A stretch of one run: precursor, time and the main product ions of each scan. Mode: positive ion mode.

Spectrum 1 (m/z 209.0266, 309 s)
mz 112.9918 intensity 1000
mz 171.0330 intensity 656
mz 115.0066 intensity 519
mz 173.0476 intensity 458
mz 110.9735 intensity 418
mz 84.9591 intensity 413
mz 56.9641 intensity 406
mz 176.9626 intensity 371
mz 151.1200 intensity 264
mz 177.0690 intensity 257

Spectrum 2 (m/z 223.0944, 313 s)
mz 223.0913 intensity 1000
mz 111.0288 intensity 453
mz 172.9386 intensity 279
mz 122.0278 intensity 275
mz 125.0229 intensity 222
mz 190.8729 intensity 209
mz 160.8958 intensity 151
mz 178.0806 intensity 142
mz 207.0321 intensity 135
mz 84.9580 intensity 109

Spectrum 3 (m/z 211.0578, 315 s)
mz 171.0322 intensity 1000
mz 112.9919 intensity 773
mz 192.9309 intensity 421
mz 164.9683 intensity 386
mz 146.9612 intensity 356
mz 163.0294 intensity 317
mz 166.9380 intensity 313
mz 183.0615 intensity 291
mz 115.0066 intensity 217
mz 211.0547 intensity 209

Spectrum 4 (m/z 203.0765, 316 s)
mz 152.9797 intensity 1000
mz 157.0719 intensity 721
mz 84.9584 intensity 491
mz 203.0794 intensity 379
mz 166.9946 intensity 335
mz 170.9905 intensity 259
mz 136.9803 intensity 241
mz 129.0203 intensity 186
mz 155.0558 intensity 169
mz 122.9695 intensity 134

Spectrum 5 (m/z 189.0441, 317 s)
mz 84.9586 intensity 1000
mz 56.9651 intensity 437
mz 143.0401 intensity 420
mz 105.0666 intensity 251
mz 65.9671 intensity 250
mz 98.9847 intensity 243
mz 138.9315 intensity 207
mz 107.0455 intensity 194
mz 77.9424 intensity 182
mz 156.8891 intensity 181

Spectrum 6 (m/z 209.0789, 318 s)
mz 209.0752 intensity 1000
mz 141.1057 intensity 715
mz 144.9630 intensity 519
mz 191.0589 intensity 456
mz 95.0191 intensity 441
mz 58.0698 intensity 377
mz 173.0493 intensity 337
mz 76.9650 intensity 295
mz 74.9325 intensity 252
mz 164.9136 intensity 244

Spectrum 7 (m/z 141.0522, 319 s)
mz 100.9534 intensity 1000
mz 94.9616 intensity 768
mz 54.9872 intensity 604
mz 76.9264 intensity 573
mz 136.9313 intensity 477
mz 122.9937 intensity 281
mz 77.0093 intensity 280
mz 76.9386 intensity 189
mz 58.0618 intensity 111
mz 78.0001 intensity 46

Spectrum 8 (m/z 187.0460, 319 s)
mz 68.9820 intensity 1000
mz 136.9310 intensity 791
mz 138.9813 intensity 314
mz 109.0641 intensity 272
mz 74.9318 intensity 220
mz 86.9914 intensity 191
mz 124.9645 intensity 185
mz 120.9681 intensity 163
mz 109.0741 intensity 162
mz 168.9902 intensity 147

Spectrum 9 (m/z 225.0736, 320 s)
mz 153.8903 intensity 1000
mz 174.9296 intensity 882
mz 84.9601 intensity 843
mz 188.9057 intensity 779
mz 132.9051 intensity 701
mz 145.0181 intensity 642
mz 127.0420 intensity 590
mz 167.1170 intensity 577
mz 129.0198 intensity 551
mz 160.9066 intensity 520

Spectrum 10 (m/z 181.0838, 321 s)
mz 84.9598 intensity 1000
mz 123.0415 intensity 485
mz 134.9431 intensity 208
mz 116.9762 intensity 192
mz 181.0820 intensity 172
mz 110.0728 intensity 172
mz 93.0099 intensity 137
mz 149.0659 intensity 86
mz 163.0116 intensity 64
mz 84.0456 intensity 56

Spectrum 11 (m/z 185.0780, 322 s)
mz 136.9845 intensity 1000
mz 120.9543 intensity 472
mz 166.9953 intensity 409
mz 122.9686 intensity 372
mz 109.0499 intensity 264
mz 153.0393 intensity 213
mz 139.0061 intensity 207
mz 152.9823 intensity 191
mz 58.9608 intensity 164
mz 56.9642 intensity 161

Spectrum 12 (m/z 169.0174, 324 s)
mz 136.9313 intensity 1000
mz 118.9215 intensity 482
mz 88.9984 intensity 272
mz 133.0232 intensity 161
mz 56.9633 intensity 156
mz 119.0095 intensity 136
mz 90.0234 intensity 122
mz 81.0014 intensity 112
mz 125.0268 intensity 100
mz 95.0482 intensity 87

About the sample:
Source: Mus musculus
Mass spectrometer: 6545 Q-TOF LC/MS
Latitude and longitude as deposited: 40.00 N, 83.02 W
Health: ARDS
Treatment: ARDS, sham treatment
Material: bronchoalveolar lavage fluid
Extract: chloroform-methanol-water (1:3:1)
Title: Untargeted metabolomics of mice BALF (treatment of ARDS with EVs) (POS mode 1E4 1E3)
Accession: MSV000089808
